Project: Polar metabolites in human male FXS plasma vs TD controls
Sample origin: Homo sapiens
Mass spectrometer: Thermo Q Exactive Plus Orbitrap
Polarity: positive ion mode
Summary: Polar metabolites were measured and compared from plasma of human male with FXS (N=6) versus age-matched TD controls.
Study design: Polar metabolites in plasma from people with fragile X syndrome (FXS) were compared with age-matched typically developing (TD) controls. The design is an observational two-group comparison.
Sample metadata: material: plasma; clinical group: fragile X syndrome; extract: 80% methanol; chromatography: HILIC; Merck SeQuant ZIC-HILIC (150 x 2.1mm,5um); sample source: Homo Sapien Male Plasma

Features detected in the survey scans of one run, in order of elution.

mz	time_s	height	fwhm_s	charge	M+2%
112.112	240	5.8e4	24	-	-
221.092	240	5.8e4	16	-	-
175.086	240	5.3e4	22	-	-
137.107	240	5.3e4	10	-	-
236.072	240	4.4e4	13	-	-
198.112	240	4.1e4	14	-	-
128.953	243	1.4e5	20	-	-
119.118	243	6.5e4	59	-	-
186.076	243	6.1e4	50	-	-
171.138	243	5.9e4	78	-	-
85.040	243	5.4e4	35	-	-
117.066	243	4.7e4	42	-	-
145.985	243	3.9e4	10	-	-
233.157	245	2.8e5	23	-	-
155.081	245	2.7e5	67	-	-
158.129	245	1.9e5	125	-	-
137.059	245	1.8e5	141	-	-
156.113	245	1.1e5	136	-	-
550.628	245	7.0e4	115	-	-
209.128	245	6.7e4	89	-	-
175.098	245	5.9e4	12	-	-
75.056	245	5.8e4	26	-	-
224.139	245	5.2e4	17	-	-
343.306	245	4.8e4	16	-	-
172.169	245	3.8e4	6	-	-
150.077	246	2.8e5	44	-	-
122.071	246	1.5e5	16	-	-
156.138	246	5.0e4	23	-	-
123.067	246	4.7e4	20	-	-
204.138	246	4.7e4	20	-	-
121.076	248	6.4e4	33	-	-
215.139	248	5.7e4	7	-	-
201.160	249	1.4e5	40	-	-
118.123	249	8.7e4	55	-	-
227.102	249	7.9e4	95	-	-
122.096	249	6.4e4	58	-	-
259.190	249	6.2e4	55	-	-
223.064	249	5.8e4	7	-	-
161.128	249	4.5e4	9	-	-
212.103	252	3.0e5	26	-	-
128.071	252	2.8e5	37	-	-
213.159	252	1.0e5	116	-	-
87.056	252	9.4e4	122	-	-
178.072	252	7.2e4	124	-	-
239.106	253	4.4e5	141	-	-
245.101	253	3.8e5	23	-	-
222.104	253	3.7e5	19	-	-
455.185	253	3.1e5	23	1	-
222.125	253	2.8e5	19	-	-
357.170	253	2.6e5	22	-	-
186.112	253	2.2e5	23	-	-
222.130	253	1.2e5	19	-	-
225.123	253	1.0e5	82	-	-
222.097	253	7.7e4	9	-	-
678.292	253	7.3e4	14	-	-
434.206	253	7.1e4	14	-	-
277.094	253	6.5e4	13	-	-
83.086	253	6.3e4	17	-	-
234.185	253	4.9e4	16	-	-
172.112	253	4.8e4	17	-	-
257.113	255	2.9e5	20	-	-
489.212	255	2.0e5	22	-	-
160.133	255	1.8e5	22	-	-
151.097	255	1.1e5	59	-	-
252.048	255	9.5e4	33	-	-
702.288	255	9.1e4	14	-	-
487.187	255	7.4e4	17	-	-
219.134	255	6.1e4	23	-	-
122.060	255	5.1e4	13	-	-
189.159	255	4.6e4	13	-	-
178.097	255	4.6e4	23	-	-
630.617	255	4.4e4	14	-	-
907.422	256	4.2e5	11	1	27
88.022	256	3.2e5	24	-	-
676.293	256	3.2e5	17	-	-
664.332	256	2.2e5	10	-	-
180.113	256	8.8e4	115	-	-
131.082	256	7.7e4	119	-	-
282.184	256	7.4e4	19	-	-
177.095	256	5.6e4	16	-	-
433.203	258	4.1e5	17	-	-
112.051	258	3.8e5	20	-	-
325.226	258	2.7e5	19	-	-
481.180	258	2.6e5	16	-	-
191.048	258	2.1e5	17	-	-
246.093	258	2.0e5	20	-	-
325.178	258	2.0e5	16	-	-
310.215	258	1.8e5	19	-	-
683.305	258	1.0e5	9	2	-
392.220	258	9.3e4	19	-	-
285.124	258	7.9e4	20	-	-
309.184	258	7.5e4	16	-	-
193.108	258	6.2e4	30	-	-
415.210	258	5.6e4	13	-	-
183.076	258	5.6e4	14	-	-
261.088	258	4.2e4	10	-	-
266.079	259	2.0e5	24	-	-
154.053	259	1.2e5	54	-	-
236.035	259	9.4e4	114	-	-
257.959	259	6.5e4	26	-	-
221.092	259	5.9e4	11	-	-
154.072	259	4.3e4	16	-	-
180.102	260	2.3e5	24	-	-
262.069	260	2.2e5	19	-	-
677.296	260	1.1e5	14	-	-
295.204	260	8.2e4	13	-	-
379.236	260	7.7e4	17	-	-
333.168	260	7.0e4	23	-	-
261.075	262	2.6e5	19	-	-
232.040	262	1.5e5	39	-	-
281.164	262	1.4e5	17	-	-
182.129	262	8.3e4	122	-	-
220.100	262	8.1e4	17	-	-
255.155	262	8.0e4	43	-	-
84.056	262	5.7e4	20	-	-
164.082	262	5.0e4	14	-	-
206.103	262	4.9e4	16	-	-
176.118	262	4.8e4	14	-	-
280.169	263	1.7e5	20	-	-
132.065	263	1.3e5	62	-	-
257.149	263	6.8e4	11	-	-
302.196	263	6.1e4	11	-	-
116.143	263	5.4e4	13	-	-
200.092	265	2.0e5	20	-	-
156.077	265	8.1e4	91	-	-
258.108	265	4.8e4	20	-	-
115.070	266	3.4e5	7	-	-
271.092	266	1.3e5	14	-	-
202.108	266	8.1e4	49	-	-
284.196	266	7.1e4	13	-	-
186.076	266	6.8e4	16	-	-
251.054	266	6.3e4	37	-	-
428.275	266	5.9e4	17	-	-
171.076	268	4.1e5	33	-	-
220.118	268	3.2e5	19	-	-
160.097	268	3.0e5	21	-	-
176.070	268	1.9e5	11	-	-
136.087	268	1.8e5	182	-	-
394.200	268	1.7e5	11	-	-
277.061	268	1.6e5	135	-	-
126.066	268	1.4e5	24	-	-
98.060	268	1.3e5	59	-	-
217.118	268	8.2e4	16	-	-
214.143	268	8.0e4	19	-	-
112.040	268	7.8e4	121	-	-
168.076	268	7.6e4	21	-	-
138.091	268	7.2e4	17	-	-
148.116	268	7.0e4	10	-	-
416.373	268	5.5e4	39	-	-
205.154	269	3.8e5	24	-	-
142.050	269	1.1e5	82	-	-
130.065	269	9.8e4	11	-	-
148.087	269	7.8e4	122	-	-
197.092	269	7.3e4	134	-	-
252.144	269	6.9e4	30	-	-
211.144	269	6.6e4	9	-	-
100.051	269	5.2e4	20	-	-
210.133	271	3.0e5	17	-	-
151.097	271	9.0e4	16	-	-
132.056	271	6.0e4	10	-	-
143.154	272	3.2e5	30	-	-
170.129	272	1.4e5	68	-	-
159.076	272	1.3e5	16	-	-
152.056	272	9.0e4	33	-	-
130.097	272	8.7e4	36	-	-
242.284	272	6.2e4	14	-	-
177.113	272	4.7e4	6	-	-
114.053	273	4.1e5	6	-	-
189.123	273	2.4e5	53	-	-
170.092	273	7.5e4	21	-	-
120.091	273	7.4e4	52	-	-
160.061	273	6.2e4	19	-	-
205.082	275	2.8e5	20	-	-
188.055	275	2.7e5	16	-	-
368.424	275	1.5e5	7	-	-
138.055	275	1.3e5	13	-	-
208.133	275	7.1e4	115	-	-
165.066	275	6.2e4	20	-	-
230.140	276	2.5e5	126	-	-
210.112	276	8.6e4	128	-	-
258.169	278	4.3e5	11	-	-
260.149	278	3.3e5	20	-	-
289.046	278	2.2e5	17	-	-
155.092	278	1.9e5	17	-	-
158.030	278	1.8e5	11	-	-
175.144	279	3.0e5	27	-	-
167.081	279	2.4e5	144	-	-
149.071	279	2.4e5	136	-	-
165.113	279	2.4e5	197	-	-
154.097	279	1.9e5	27	-	-
163.098	279	1.5e5	37	-	-
211.107	279	1.5e5	83	-	-
193.097	279	1.4e5	69	-	-
194.129	279	1.2e5	66	-	-
150.102	279	1.1e5	21	-	-
196.097	279	9.2e4	33	-	-
252.144	279	8.4e4	9	-	-
347.135	279	7.6e4	9	-	-
86.072	281	4.7e5	14	-	-
325.153	281	3.8e5	23	-	-
